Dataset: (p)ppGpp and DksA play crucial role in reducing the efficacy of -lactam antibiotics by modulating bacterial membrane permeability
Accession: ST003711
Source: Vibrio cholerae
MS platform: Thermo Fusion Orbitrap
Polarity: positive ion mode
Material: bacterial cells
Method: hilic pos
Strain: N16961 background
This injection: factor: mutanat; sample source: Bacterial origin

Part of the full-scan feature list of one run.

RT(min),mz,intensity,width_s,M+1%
3.39,528.2410,6.1e3,10,-
3.41,204.1844,3.1e4,14,-
3.41,920.1388,2.0e4,23,54
3.41,262.0337,1.7e4,23,-
3.41,202.1433,1.3e4,14,-
3.41,269.0331,1.3e4,21,-
3.41,306.9937,1.2e4,12,-
3.41,292.0672,1.1e4,23,-
3.41,100.0758,6.5e3,28,-
3.44,473.2646,7.0e4,7,30
3.44,224.0778,4.5e4,23,16
3.44,175.0017,3.2e4,30,-
3.44,137.0649,2.7e4,21,-
3.44,726.9843,2.0e4,28,-
3.44,534.1690,1.7e4,23,32
3.44,346.9980,1.7e4,30,-
3.44,306.9773,1.6e4,21,-
3.44,269.1401,1.4e4,19,-
3.44,307.1076,1.2e4,19,-
3.44,109.0761,8.9e3,163,-
3.44,554.1671,8.3e3,21,-
3.44,136.0380,7.7e3,19,-
3.44,866.1900,7.4e3,9,-
3.47,597.1067,6.1e4,25,24
3.47,266.0884,4.2e4,25,14
3.47,322.0548,3.6e4,28,-
3.47,137.0265,2.9e4,12,-
3.47,137.0280,1.9e4,5,-
3.47,137.0626,1.7e4,25,-
3.47,255.0724,1.5e4,14,-
3.47,203.0810,1.4e4,40,-
3.47,492.1586,1.3e4,19,-
3.47,312.1303,1.3e4,25,-
3.47,329.1459,1.0e4,23,-
3.47,306.9845,9.1e3,7,-
3.47,310.0396,8.7e3,26,-
3.47,405.1266,8.2e3,14,-
3.47,572.1248,6.5e3,23,-
3.47,401.1303,5.7e3,16,-
3.47,617.1096,5.3e3,18,-
3.47,84.0445,5.2e3,21,-
3.50,171.1492,5.9e4,349,13
3.50,633.0833,4.0e4,25,26
3.50,202.2156,3.7e4,12,-
3.50,901.1642,2.6e4,25,42
3.50,137.0661,2.5e4,21,-
3.50,635.0629,2.1e4,23,-
3.50,390.1620,1.9e4,25,-
3.50,993.0683,1.7e4,23,-
3.50,296.2099,1.7e4,12,-
3.50,202.1522,1.7e4,18,-
3.50,304.0444,1.5e4,25,-
3.50,136.9518,1.4e4,18,-
3.50,307.1118,1.2e4,26,-
3.50,367.0562,1.1e4,23,-
3.50,362.9737,9.8e3,16,-
3.50,253.0568,8.9e3,21,-
3.50,711.0104,7.7e3,12,-
3.50,955.0943,7.4e3,14,-
3.50,436.2543,6.7e3,122,-
3.50,136.9479,6.2e3,21,-
3.50,85.0649,5.9e3,14,-
3.53,102.0914,7.9e4,16,6
3.53,323.0388,7.8e4,26,15
3.53,284.0989,4.7e4,25,16
3.53,158.1539,4.6e4,12,13
3.53,591.1197,3.8e4,23,-
3.53,329.0259,3.2e4,32,-
3.53,651.0365,3.0e4,25,24
3.53,157.1223,2.2e4,295,-
3.53,119.0353,2.0e4,26,-
3.53,975.0967,1.7e4,21,-
3.53,865.1873,1.6e4,21,-
3.53,282.2217,1.3e4,203,-
3.53,444.4048,8.3e3,18,-
3.53,237.0618,7.4e3,19,-
3.53,123.1169,7.3e3,11,-
3.53,306.7297,6.9e3,11,-
3.53,443.0823,6.5e3,14,-
3.53,581.1330,5.5e3,21,-
3.53,268.0695,5.5e3,21,-
3.53,235.1904,5.5e3,41,-
3.56,203.1773,8.2e4,11,14
3.56,535.1533,5.0e4,21,18
3.56,553.1638,4.8e4,21,-
3.56,573.1090,4.7e4,23,30
3.56,202.2069,2.5e4,12,-
3.56,202.9459,2.3e4,7,-
3.56,201.4189,2.2e4,7,-
3.56,590.1358,2.0e4,23,-
3.56,881.1610,1.9e4,23,53
3.56,283.0674,1.6e4,23,-
3.56,137.1404,1.4e4,11,-
3.56,676.0762,1.4e4,26,-
3.56,203.0855,1.1e4,25,-
3.56,708.0190,1.0e4,21,-
3.56,293.0284,9.5e3,19,-
3.56,306.2428,8.7e3,113,-
3.56,137.0289,8.3e3,16,-
3.56,342.1772,7.9e3,18,-
3.56,159.0277,7.5e3,25,-
3.56,611.0925,6.6e3,19,-
3.56,151.0965,6.6e3,67,-
3.56,301.0778,6.0e3,23,-
3.59,137.0255,2.7e4,11,-
3.59,315.1492,1.9e4,23,-
3.59,289.0544,1.4e4,25,-
3.59,404.1426,9.2e3,25,-
3.59,343.1724,7.5e3,23,-
3.59,839.2888,6.5e3,33,-
3.62,313.1254,3.6e4,26,-
3.62,136.6207,2.5e4,14,-
3.62,110.0350,2.5e4,25,-
3.62,137.4731,2.4e4,23,-
3.62,305.6195,1.8e4,23,-
3.62,308.4782,1.8e4,18,-
3.62,267.9194,1.6e4,18,-
3.62,270.2648,1.6e4,23,-
3.62,592.1229,9.0e3,21,-
3.62,566.1957,8.4e3,16,-
3.62,282.2792,8.2e3,130,-
3.62,289.2375,6.0e3,26,-
3.65,233.1496,4.9e4,12,13
3.65,325.1255,4.3e4,25,-
3.65,137.0612,2.0e4,16,-
3.65,328.1381,2.0e4,25,-
3.65,346.0032,1.3e4,30,-
3.65,282.0833,1.2e4,23,-
3.65,269.1439,1.1e4,26,-
3.65,552.1797,1.0e4,19,-
3.65,307.0944,1.0e4,26,-
3.65,269.1300,8.3e3,19,-
3.65,653.0529,7.7e3,18,-
3.65,497.2358,6.4e3,12,-
3.68,385.3425,3.7e4,12,27
3.68,442.1195,3.6e4,11,-
3.68,536.1845,1.4e4,9,-
3.68,784.1322,1.2e4,9,-
3.68,203.1390,1.0e4,11,-
3.68,304.1868,5.3e3,16,-
3.71,800.1067,5.2e4,9,28
3.71,574.1409,1.4e4,11,-
3.71,451.1435,1.0e4,11,-
3.71,384.9718,7.0e3,33,-
3.74,314.0917,2.6e4,26,-
3.74,532.0260,2.4e4,12,-
3.74,496.0492,1.4e4,11,-
3.74,480.0754,1.2e4,11,-
3.74,454.9092,1.1e4,11,-
3.74,423.1485,7.2e3,16,-
3.74,230.1580,6.7e3,21,-
3.74,429.9775,6.6e3,9,-
3.74,326.1573,6.5e3,21,-
3.77,605.9586,2.3e4,9,-
3.77,607.9558,2.0e4,11,-
3.77,530.8390,1.6e4,11,-
3.77,589.9848,1.5e4,11,-
3.77,512.8677,1.3e4,9,-
3.77,683.0754,1.2e4,7,-
3.77,591.9817,1.1e4,11,-
3.77,534.0234,9.8e3,11,-
3.77,456.9063,9.0e3,11,-
3.77,166.0723,8.6e3,25,-
3.77,679.8910,8.3e3,9,-
3.77,532.8363,7.8e3,16,-
3.77,604.7716,7.7e3,12,-
3.77,667.1013,6.3e3,11,-
3.77,135.0302,6.1e3,18,-
3.77,516.0523,5.6e3,9,-
3.80,298.1146,4.5e4,26,-
3.80,210.1098,4.3e4,18,-
3.80,153.0407,1.7e4,21,-
3.80,681.8883,9.3e3,9,-
3.80,166.0360,7.3e3,16,-
3.80,216.1594,7.1e3,16,-
3.80,152.0798,6.7e3,14,-
3.80,492.9220,6.1e3,14,-
3.80,132.0656,5.3e3,28,-
3.82,258.1700,6.2e4,12,17
3.82,168.0516,3.8e4,23,-
3.82,211.9945,3.1e4,16,-
3.82,488.9272,2.2e4,14,-
3.82,210.0622,1.8e4,19,-
3.82,336.0706,1.6e4,19,-
3.82,490.9245,1.6e4,14,-
3.82,257.9427,1.1e4,16,-
3.82,167.0676,8.4e3,19,-
3.82,152.0339,7.2e3,14,-
3.82,263.1000,6.1e3,18,-
3.82,198.0622,5.9e3,12,-
3.82,375.8336,5.7e3,14,-
3.82,509.2356,5.4e3,14,-
3.82,276.1554,5.4e3,14,-
3.82,202.0126,5.3e3,14,-
3.85,303.1061,7.8e4,16,11
3.85,191.0096,3.1e4,19,-
3.85,184.0466,2.4e4,23,-
3.85,397.8337,2.3e4,16,-
3.85,415.8050,1.6e4,18,-
3.85,472.9533,1.3e4,12,-
